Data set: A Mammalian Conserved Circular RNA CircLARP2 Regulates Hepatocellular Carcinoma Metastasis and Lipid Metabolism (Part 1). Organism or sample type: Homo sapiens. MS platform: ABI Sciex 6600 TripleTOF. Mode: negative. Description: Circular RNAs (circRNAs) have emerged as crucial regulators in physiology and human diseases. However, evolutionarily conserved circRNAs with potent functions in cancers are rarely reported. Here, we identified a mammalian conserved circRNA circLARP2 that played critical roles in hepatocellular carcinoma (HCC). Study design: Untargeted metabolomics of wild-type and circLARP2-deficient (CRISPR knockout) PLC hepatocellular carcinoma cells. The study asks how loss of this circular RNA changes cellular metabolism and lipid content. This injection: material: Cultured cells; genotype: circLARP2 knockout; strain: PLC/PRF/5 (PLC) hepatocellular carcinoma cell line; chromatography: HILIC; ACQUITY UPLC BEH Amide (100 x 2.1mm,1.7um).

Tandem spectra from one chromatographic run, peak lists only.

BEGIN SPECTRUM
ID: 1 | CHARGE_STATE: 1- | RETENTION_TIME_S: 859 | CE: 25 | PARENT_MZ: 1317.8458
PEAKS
{870.4607, 96},
{220.8740, 97},
{112.9854, 95},
{88.1359, 100}
END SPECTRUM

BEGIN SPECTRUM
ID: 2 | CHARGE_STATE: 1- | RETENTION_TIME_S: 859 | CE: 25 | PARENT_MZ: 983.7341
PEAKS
{983.7353, 28},
{522.4886, 12},
{494.2277, 11},
{281.2497, 100},
{255.2337, 36},
{253.2180, 75},
{112.9851, 31}
END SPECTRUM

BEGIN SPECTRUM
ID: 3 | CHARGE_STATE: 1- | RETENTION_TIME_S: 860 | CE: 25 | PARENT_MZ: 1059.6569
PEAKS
{511.1836, 8},
{281.2490, 11},
{252.0969, 7},
{242.9458, 10},
{174.9558, 100},
{146.9607, 12},
{98.0985, 7}
END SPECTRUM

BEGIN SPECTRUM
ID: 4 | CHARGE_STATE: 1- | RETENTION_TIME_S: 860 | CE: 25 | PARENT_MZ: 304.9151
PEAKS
{304.9148, 4},
{174.9558, 100},
{146.9607, 16}
END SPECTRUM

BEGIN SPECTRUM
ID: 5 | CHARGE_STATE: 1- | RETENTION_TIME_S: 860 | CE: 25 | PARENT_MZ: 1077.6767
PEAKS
{764.5845, 3},
{281.2490, 6},
{248.9615, 10},
{180.9734, 11},
{112.9849, 100}
END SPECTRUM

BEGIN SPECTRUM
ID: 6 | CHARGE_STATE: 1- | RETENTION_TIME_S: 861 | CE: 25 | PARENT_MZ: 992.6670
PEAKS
{823.1888, 11},
{180.9731, 11},
{174.9556, 69},
{164.9269, 12},
{146.9599, 15},
{112.9848, 100}
END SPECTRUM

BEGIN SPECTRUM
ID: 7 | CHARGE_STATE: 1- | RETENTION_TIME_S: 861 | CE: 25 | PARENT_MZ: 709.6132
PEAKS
{617.2878, 100},
{565.5511, 90},
{231.7383, 92},
{89.9282, 79}
END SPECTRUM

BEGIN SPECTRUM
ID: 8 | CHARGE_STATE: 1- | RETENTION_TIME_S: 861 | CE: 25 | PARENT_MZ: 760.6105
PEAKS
{255.2343, 5},
{253.2206, 3},
{215.8480, 4},
{112.9848, 100}
END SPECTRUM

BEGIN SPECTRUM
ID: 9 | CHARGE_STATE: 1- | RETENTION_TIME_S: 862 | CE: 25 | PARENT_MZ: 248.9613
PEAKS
{180.9096, 3},
{112.9849, 100}
END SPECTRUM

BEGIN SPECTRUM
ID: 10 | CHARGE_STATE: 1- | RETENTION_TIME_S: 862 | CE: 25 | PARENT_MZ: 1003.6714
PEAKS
{960.3089, 5},
{739.6116, 4},
{551.2695, 5},
{522.1944, 4},
{174.9559, 100},
{146.9608, 23},
{132.8419, 4},
{102.9308, 4}
END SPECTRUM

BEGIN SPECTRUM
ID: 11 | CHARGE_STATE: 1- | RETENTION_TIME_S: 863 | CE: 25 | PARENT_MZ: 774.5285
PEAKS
{635.0963, 8},
{490.6870, 8},
{301.9071, 9},
{271.2109, 17},
{126.9043, 100},
{112.9851, 38},
{101.0036, 7}
END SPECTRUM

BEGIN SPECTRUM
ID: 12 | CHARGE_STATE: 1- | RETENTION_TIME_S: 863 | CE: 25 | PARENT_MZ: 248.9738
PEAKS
{248.9739, 100},
{180.9724, 3},
{180.9104, 4},
{112.9849, 92}
END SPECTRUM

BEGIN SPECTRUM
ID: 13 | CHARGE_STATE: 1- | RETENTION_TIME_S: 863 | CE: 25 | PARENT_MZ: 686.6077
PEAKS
{357.2844, 88},
{226.3301, 67},
{217.6353, 100},
{212.4932, 71},
{211.7034, 73},
{193.4968, 71},
{182.6526, 64},
{119.7385, 67},
{102.9564, 77}
END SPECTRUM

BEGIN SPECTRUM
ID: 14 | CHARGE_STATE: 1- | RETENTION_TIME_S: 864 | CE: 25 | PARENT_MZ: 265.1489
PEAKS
{265.1488, 100},
{139.9972, 3},
{112.9850, 39},
{96.9592, 6}
END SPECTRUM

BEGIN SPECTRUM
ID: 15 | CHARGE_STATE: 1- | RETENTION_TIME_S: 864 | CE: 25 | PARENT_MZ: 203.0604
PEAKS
{203.0605, 23},
{161.0129, 100},
{160.8924, 5},
{158.9979, 5},
{156.9990, 7},
{118.9656, 11},
{114.9379, 8}
END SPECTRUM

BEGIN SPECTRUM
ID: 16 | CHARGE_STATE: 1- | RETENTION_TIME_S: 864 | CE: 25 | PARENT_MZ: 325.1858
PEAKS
{325.1847, 100},
{215.9311, 3},
{189.0085, 23},
{104.9528, 5}
END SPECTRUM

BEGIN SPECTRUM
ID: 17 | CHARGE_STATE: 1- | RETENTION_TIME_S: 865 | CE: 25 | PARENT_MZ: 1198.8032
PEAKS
{1198.8143, 58},
{1162.8260, 49},
{816.0438, 50},
{660.1201, 36},
{216.2227, 94},
{179.0556, 100},
{164.9262, 45},
{161.0455, 65},
{112.9849, 59},
{95.0670, 34},
{89.0238, 60}
END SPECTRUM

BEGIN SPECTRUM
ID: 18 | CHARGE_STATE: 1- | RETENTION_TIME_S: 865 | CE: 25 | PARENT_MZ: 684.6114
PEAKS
{503.8586, 71},
{301.9482, 100},
{157.9582, 56},
{139.5786, 57},
{122.4371, 58},
{85.4994, 58},
{77.5938, 55}
END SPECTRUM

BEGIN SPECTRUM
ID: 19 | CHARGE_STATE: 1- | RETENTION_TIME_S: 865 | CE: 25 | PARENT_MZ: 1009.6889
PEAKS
{813.6871, 9},
{301.9484, 4},
{281.2494, 24},
{279.2342, 11},
{255.2329, 3},
{253.2166, 3},
{180.9728, 14},
{112.9849, 100}
END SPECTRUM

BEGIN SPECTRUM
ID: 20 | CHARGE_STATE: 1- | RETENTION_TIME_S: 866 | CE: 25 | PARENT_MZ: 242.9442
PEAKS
{174.9559, 100},
{146.9608, 24}
END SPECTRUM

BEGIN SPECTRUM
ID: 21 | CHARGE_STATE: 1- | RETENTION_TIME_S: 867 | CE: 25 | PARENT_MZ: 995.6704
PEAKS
{799.6745, 10},
{611.1733, 6},
{408.1533, 5},
{388.1789, 6},
{301.8986, 12},
{203.0145, 5},
{180.9731, 12},
{112.9849, 100},
{82.9612, 5}
END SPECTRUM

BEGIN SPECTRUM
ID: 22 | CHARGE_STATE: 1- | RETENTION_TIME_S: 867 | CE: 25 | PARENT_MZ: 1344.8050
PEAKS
{1051.7097, 29},
{333.0482, 30},
{308.9854, 30},
{213.9793, 60},
{112.9848, 100},
{99.0555, 27}
END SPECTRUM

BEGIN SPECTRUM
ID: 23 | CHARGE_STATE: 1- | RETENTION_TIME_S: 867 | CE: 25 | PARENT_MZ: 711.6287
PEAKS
{649.5909, 67},
{449.2957, 52},
{376.1833, 50},
{344.3602, 55},
{322.3326, 57},
{215.0039, 100},
{170.1040, 50}
END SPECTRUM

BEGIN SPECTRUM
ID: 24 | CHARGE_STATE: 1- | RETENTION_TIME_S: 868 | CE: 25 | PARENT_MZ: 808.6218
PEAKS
{531.7477, 7},
{318.9908, 7},
{305.2501, 100},
{240.2931, 8},
{158.9748, 44},
{143.1497, 6},
{124.0348, 7},
{115.9200, 43},
{100.9330, 10},
{85.8737, 6},
{75.9954, 6}
END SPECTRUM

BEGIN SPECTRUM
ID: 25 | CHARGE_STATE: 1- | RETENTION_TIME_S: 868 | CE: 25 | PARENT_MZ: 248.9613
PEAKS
{180.9101, 4},
{112.9849, 100}
END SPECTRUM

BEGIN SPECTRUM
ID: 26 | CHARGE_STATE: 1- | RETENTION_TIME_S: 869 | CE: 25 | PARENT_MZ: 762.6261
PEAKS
{702.5464, 5},
{255.2338, 6},
{253.2173, 4},
{216.0236, 3},
{126.9047, 8},
{112.9849, 100}
END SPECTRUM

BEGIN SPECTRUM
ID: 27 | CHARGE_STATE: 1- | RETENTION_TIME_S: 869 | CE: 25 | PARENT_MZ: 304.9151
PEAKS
{304.9153, 4},
{174.9558, 100},
{146.9607, 16}
END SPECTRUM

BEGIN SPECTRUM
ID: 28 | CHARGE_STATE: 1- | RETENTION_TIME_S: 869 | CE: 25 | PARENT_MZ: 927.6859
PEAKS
{799.6687, 6},
{392.3647, 3},
{112.9849, 100}
END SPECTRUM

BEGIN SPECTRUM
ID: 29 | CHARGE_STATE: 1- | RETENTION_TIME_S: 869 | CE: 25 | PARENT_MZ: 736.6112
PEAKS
{485.9815, 4},
{227.2008, 4},
{145.8675, 4},
{144.9252, 4},
{112.9849, 100},
{89.0235, 11}
END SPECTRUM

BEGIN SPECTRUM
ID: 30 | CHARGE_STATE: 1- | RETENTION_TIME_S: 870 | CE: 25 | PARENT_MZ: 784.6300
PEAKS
{784.6313, 33},
{644.0280, 4},
{464.3185, 8},
{436.2853, 5},
{365.3438, 54},
{337.3126, 100},
{309.2803, 18},
{306.3199, 4},
{281.2496, 12},
{255.2343, 8},
{158.9763, 5},
{142.9647, 3}
END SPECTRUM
